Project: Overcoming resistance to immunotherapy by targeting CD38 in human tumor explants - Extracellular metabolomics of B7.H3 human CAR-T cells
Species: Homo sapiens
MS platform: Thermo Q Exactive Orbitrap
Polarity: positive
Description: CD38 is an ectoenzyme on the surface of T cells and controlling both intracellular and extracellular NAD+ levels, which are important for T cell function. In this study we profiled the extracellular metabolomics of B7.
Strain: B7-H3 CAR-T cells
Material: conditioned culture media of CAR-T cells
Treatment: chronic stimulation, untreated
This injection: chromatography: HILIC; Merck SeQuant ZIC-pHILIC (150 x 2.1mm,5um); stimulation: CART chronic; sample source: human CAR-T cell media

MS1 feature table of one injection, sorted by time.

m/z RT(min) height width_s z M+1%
192.102 8.77 1.6e6 10 - -
450.048 8.77 1.4e6 18 - -
186.149 8.77 1.1e6 13 - -
234.149 8.77 8.6e5 8 - -
389.057 8.77 7.9e5 21 - -
237.108 8.77 7.8e5 10 - -
170.118 8.77 7.0e5 15 - -
385.136 8.77 6.9e5 10 - -
157.061 8.77 3.8e5 7 - -
264.054 8.79 3.3e6 11 - -
104.112 8.79 3.1e6 13 - -
84.044 8.79 1.3e6 8 - -
199.101 8.79 6.4e5 14 - -
328.114 8.79 4.9e5 9 - -
109.029 8.79 3.8e5 7 - -
133.074 8.81 3.5e6 3 - -
318.130 8.81 2.9e6 16 1 11
707.076 8.81 2.0e6 19 - -
605.063 8.81 9.7e5 18 - -
160.043 8.81 8.0e5 14 - -
181.038 8.81 7.7e5 16 - -
609.058 8.81 5.3e5 11 - -
152.034 8.81 4.2e5 7 - -
664.058 8.81 3.9e5 9 - -
179.041 8.83 1.8e6 19 - -
283.050 8.83 1.4e6 21 - -
216.098 8.83 1.4e6 15 - -
554.057 8.83 1.1e6 13 - -
293.160 8.83 1.1e6 19 - -
208.097 8.83 6.6e5 9 - -
603.067 8.83 6.1e5 11 - -
183.077 8.83 4.7e5 22 - -
113.035 8.83 4.1e5 16 - -
497.060 8.85 3.9e6 21 - -
105.104 8.85 3.5e6 11 - -
336.053 8.85 3.1e6 19 - -
310.113 8.85 3.0e6 11 - -
291.160 8.85 2.4e6 16 - -
137.046 8.85 2.0e6 25 - -
393.051 8.85 1.9e6 18 - -
503.052 8.85 1.9e6 19 - -
721.055 8.85 1.6e6 17 - -
292.103 8.85 1.5e6 13 - -
395.048 8.85 1.4e6 15 - -
658.067 8.85 1.2e6 17 - -
660.064 8.85 9.1e5 18 - -
121.063 8.85 9.1e5 11 - -
344.042 8.85 8.0e5 8 - -
550.063 8.85 7.7e5 9 - -
172.097 8.85 7.3e5 9 - -
79.007 8.85 6.0e5 18 - -
242.284 8.85 5.3e5 21 - -
79.006 8.85 4.9e5 9 - -
556.054 8.85 4.6e5 16 - -
174.113 8.85 4.3e5 7 - -
448.051 8.87 4.0e6 19 - -
501.055 8.87 3.9e6 21 - -
719.059 8.87 3.5e6 19 - -
442.060 8.87 2.4e6 17 - -
282.064 8.87 2.1e6 11 - -
332.095 8.87 2.0e6 9 - -
104.135 8.87 2.0e6 10 - -
177.044 8.87 1.6e6 22 - -
184.097 8.87 1.5e6 22 - -
287.044 8.87 1.4e6 21 - -
117.076 8.87 8.0e5 13 - -
488.179 8.87 7.6e5 16 - -
79.229 8.87 7.3e5 17 - -
79.228 8.87 6.8e5 16 - -
656.070 8.87 6.4e5 13 - -
79.451 8.87 6.3e5 15 - -
289.041 8.87 5.6e5 13 - -
164.085 8.88 3.6e6 13 - -
132.059 8.88 3.1e6 8 - -
258.124 8.88 3.0e6 8 - -
132.036 8.88 2.6e6 8 - -
112.087 8.88 2.4e6 37 - -
391.054 8.88 2.2e6 21 - -
342.044 8.88 1.8e6 21 - -
104.078 8.88 1.8e6 7 - -
263.146 8.88 1.8e6 11 - -
132.084 8.88 1.6e6 13 - -
107.065 8.88 1.4e6 9 - -
495.063 8.88 1.4e6 18 - -
138.066 8.88 1.3e6 15 - -
552.060 8.88 1.2e6 7 - -
607.060 8.88 1.1e6 14 - -
234.097 8.88 9.5e5 26 - -
257.999 8.88 9.0e5 9 - -
367.066 8.88 8.1e5 7 - -
662.061 8.88 7.4e5 14 - -
192.077 8.88 6.9e5 6 - -
244.093 8.88 6.8e5 19 - -
304.046 8.88 6.6e5 8 - -
98.984 8.88 6.1e5 9 - -
210.087 8.88 5.7e5 16 - -
91.736 8.88 4.7e5 17 - -
184.074 8.90 3.6e6 9 - -
125.000 8.90 1.8e6 9 - -
93.045 8.90 1.7e6 17 - -
111.068 8.90 1.6e6 17 - -
82.053 8.90 1.5e6 14 - -
307.111 8.90 1.0e6 14 - -
505.048 8.90 7.0e5 8 - -
168.066 8.90 6.7e5 17 - -
181.097 8.90 6.6e5 14 - -
383.116 8.90 6.4e5 21 - -
200.067 8.90 6.4e5 8 - -
120.031 8.90 4.8e5 7 - -
163.098 8.92 1.9e6 10 - -
445.163 8.92 1.8e6 11 - -
259.107 8.92 1.8e6 10 - -
156.098 8.92 1.2e6 8 - -
204.098 8.92 1.1e6 9 - -
78.067 8.92 1.1e6 9 - -
194.081 8.92 9.3e5 18 - -
198.113 8.92 6.9e5 19 - -
154.061 8.92 6.7e5 19 - -
190.071 8.92 5.6e5 19 - -
112.112 8.92 4.3e5 41 - -
233.077 8.94 3.2e6 11 - -
196.064 8.94 2.5e6 15 - -
187.070 8.94 2.2e6 13 - -
280.092 8.94 1.9e6 11 - -
220.118 8.94 1.3e6 18 - -
389.180 8.94 1.3e6 7 - -
103.058 8.94 1.3e6 11 - -
115.050 8.94 1.1e6 10 - -
135.096 8.94 8.9e5 8 - -
266.109 8.94 8.4e5 16 - -
75.063 8.94 8.0e5 10 - -
112.059 8.94 6.7e5 14 - -
142.050 8.94 6.4e5 10 - -
343.165 8.94 6.3e5 8 - -
141.066 8.94 6.2e5 15 - -
138.055 8.94 6.0e5 10 - -
166.087 8.96 3.8e6 31 - -
156.066 8.96 1.5e6 13 - -
190.119 8.96 1.5e6 13 - -
115.058 8.96 1.4e6 13 - -
308.115 8.96 7.0e5 14 - -
74.097 8.96 6.2e5 7 - -
107.060 8.96 5.4e5 8 - -
267.108 8.98 3.1e6 15 1 26
320.115 8.98 2.7e6 9 - -
336.088 8.98 2.6e6 9 - -
178.086 8.98 1.8e6 32 - -
582.273 8.98 1.3e6 17 - -
362.084 8.98 1.0e6 8 - -
118.066 8.98 7.6e5 11 - -
198.088 8.98 6.7e5 22 - -
227.067 8.98 5.9e5 13 - -
284.106 8.98 5.0e5 5 - -
83.049 8.98 4.6e5 7 - -
168.113 9.00 2.0e6 10 - -
296.098 9.00 1.8e6 11 - -
197.092 9.00 1.8e6 24 - -
211.119 9.00 1.6e6 19 - -
230.096 9.00 1.2e6 11 - -
188.092 9.00 1.1e6 30 - -
258.156 9.00 1.1e6 23 - -
319.118 9.00 8.4e5 7 - -
304.046 9.00 8.0e5 8 - -
130.063 9.00 7.5e5 9 - -
318.079 9.00 7.3e5 8 - -
149.023 9.00 6.9e5 18 - -
232.118 9.00 5.6e5 15 - -
100.076 9.00 5.5e5 15 - -
272.113 9.00 5.3e5 11 - -
189.087 9.00 5.2e5 5 - -
214.108 9.00 4.5e5 14 - -
81.034 9.00 4.4e5 19 - -
84.064 9.00 4.1e5 8 - -
251.112 9.00 3.9e5 15 - -
118.086 9.02 3.8e6 29 - -
202.108 9.02 3.6e6 15 - -
174.076 9.02 2.5e6 17 - -
500.179 9.02 2.4e6 10 - -
111.044 9.02 1.2e6 18 - -
230.102 9.02 8.1e5 9 - -
214.119 9.02 7.2e5 9 - -
218.103 9.02 6.9e5 23 - -
117.076 9.02 5.4e5 7 - -
233.150 9.02 4.4e5 10 - -
267.118 9.02 3.9e5 9 - -
458.168 9.04 1.5e6 10 - -
204.087 9.04 1.4e6 18 - -
499.182 9.04 7.4e5 8 - -
280.043 9.04 7.3e5 15 - -
202.098 9.04 6.1e5 16 - -
371.134 9.04 6.0e5 13 - -
386.120 9.04 5.7e5 10 - -
183.077 9.04 4.8e5 13 - -
160.043 9.04 4.4e5 9 - -
172.116 9.04 4.0e5 11 - -
372.131 9.06 2.1e6 11 - -
131.082 9.06 8.3e5 7 - -
225.087 9.06 7.0e5 13 - -
172.108 9.06 7.0e5 8 - -
154.086 9.06 6.1e5 16 - -
